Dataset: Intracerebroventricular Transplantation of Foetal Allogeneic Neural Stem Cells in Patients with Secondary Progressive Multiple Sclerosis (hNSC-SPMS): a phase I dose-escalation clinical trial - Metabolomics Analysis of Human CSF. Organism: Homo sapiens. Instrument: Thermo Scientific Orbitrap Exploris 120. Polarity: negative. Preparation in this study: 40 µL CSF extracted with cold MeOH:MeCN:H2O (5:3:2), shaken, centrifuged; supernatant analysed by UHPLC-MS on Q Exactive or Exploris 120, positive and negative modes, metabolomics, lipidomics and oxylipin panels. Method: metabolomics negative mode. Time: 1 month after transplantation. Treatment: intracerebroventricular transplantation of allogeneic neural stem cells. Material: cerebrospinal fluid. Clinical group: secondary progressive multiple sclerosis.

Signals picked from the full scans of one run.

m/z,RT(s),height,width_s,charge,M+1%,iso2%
204.825,39,9.5e5,1,-,-,-
264.781,39,8.2e5,1,-,-,-
184.944,39,7.6e5,1,-,-,-
682.500,40,1.3e6,1,-,-,-
332.751,40,1.1e6,1,-,-,-
390.709,40,1.1e6,1,-,-,-
518.607,40,5.6e5,1,-,-,-
568.579,40,5.5e5,1,-,-,-
192.989,40,3.7e5,1,-,-,-
282.778,40,1.1e6,1,-,-,-
739.460,40,1.0e6,1,-,-,-
286.772,40,1.0e6,1,-,-,-
802.411,40,9.3e5,1,-,-,-
516.610,40,7.3e5,1,-,-,-
460.648,40,7.2e5,1,-,-,-
156.878,40,6.9e5,1,-,-,-
684.496,40,6.2e5,1,-,-,-
342.733,40,5.2e5,1,-,-,-
108.902,40,4.8e5,1,-,-,-
124.991,40,7.6e5,1,-,-,-
80.917,40,6.5e5,9,-,-,-
260.979,40,4.6e5,1,-,-,-
128.035,40,8.2e5,2,-,-,-
205.018,40,5.3e5,1,-,-,-
772.997,41,1.3e6,1,-,-,-
177.040,41,1.0e6,1,-,-,-
189.040,41,9.8e5,1,-,-,-
594.975,41,9.6e5,1,-,-,-
415.021,41,9.1e5,1,-,-,-
610.988,41,9.0e5,1,-,-,-
676.978,41,8.7e5,1,-,-,-
350.963,41,8.4e5,1,-,-,-
219.045,41,7.6e5,1,-,-,-
497.024,41,5.9e5,1,-,-,-
748.953,41,5.2e5,1,-,-,-
275.054,41,2.8e5,1,-,-,-
403.083,41,1.1e6,1,-,-,-
797.042,41,1.1e6,1,-,-,-
349.049,41,1.1e6,1,-,-,-
431.052,41,9.3e5,1,-,-,-
701.023,41,9.3e5,1,-,-,-
343.062,41,9.0e5,1,-,-,-
358.995,41,8.7e5,2,-,-,-
309.068,41,8.5e5,1,-,-,-
391.071,41,8.1e5,1,-,-,-
473.074,41,7.8e5,1,-,-,-
118.051,41,6.4e5,2,-,-,-
159.030,41,5.9e5,1,-,-,-
320.971,41,5.9e5,5,-,-,-
187.038,41,5.4e5,1,-,-,-
879.045,41,5.2e5,1,-,-,-
200.054,41,5.1e5,1,-,-,-
213.049,41,4.8e5,2,-,-,-
731.013,41,4.6e5,1,-,-,-
523.001,41,4.1e5,2,-,-,-
605.004,41,4.0e5,1,-,-,-
783.027,41,3.6e5,1,-,-,-
484.977,41,3.2e5,4,-,-,-
687.008,41,2.8e5,1,-,-,-
98.025,41,2.4e5,8,-,-,-
695.037,41,2.4e5,1,-,-,-
364.060,41,2.0e5,1,-,-,-
130.062,41,1.1e6,1,-,-,-
325.125,41,1.0e6,1,-,-,-
458.075,41,9.1e5,1,-,-,-
121.051,41,7.5e5,1,-,-,-
376.071,41,7.3e5,1,-,-,-
567.006,41,6.7e5,1,-,-,-
440.998,41,6.6e5,2,-,-,-
235.020,41,6.2e5,1,-,-,-
125.024,41,5.4e5,1,-,-,-
211.082,41,5.4e5,1,-,-,-
724.984,41,4.8e5,5,-,-,-
170.043,41,4.6e5,1,-,-,-
903.006,41,4.4e5,1,-,-,-
317.023,41,3.9e5,1,-,-,-
183.027,41,3.8e5,2,-,-,-
649.009,41,3.8e5,1,-,-,-
425.065,41,3.6e5,1,-,-,-
589.071,41,3.5e5,1,-,-,-
413.053,41,3.4e5,1,-,-,-
495.056,41,2.9e5,1,-,-,-
507.069,41,2.8e5,1,-,-,-
552.991,41,2.7e5,2,-,-,-
637.081,41,2.7e5,1,-,-,-
74.025,41,2.7e5,18,-,-,-
777.039,41,2.3e5,1,-,-,-
194.989,41,2.0e5,3,-,-,-
236.065,41,2.0e5,2,-,-,-
104.035,41,2.0e5,1,-,-,-
154.062,41,7.0e5,2,-,-,-
73.030,41,4.2e5,3,-,-,-
83.025,41,3.6e5,1,-,-,-
806.987,41,3.2e5,1,-,-,-
249.047,41,2.4e5,2,-,-,-
331.050,41,2.3e5,2,-,-,-
111.009,42,9.4e5,1,-,-,-
85.030,42,9.4e5,3,-,-,-
165.077,42,9.3e5,1,-,-,-
197.043,42,9.0e5,2,-,-,-
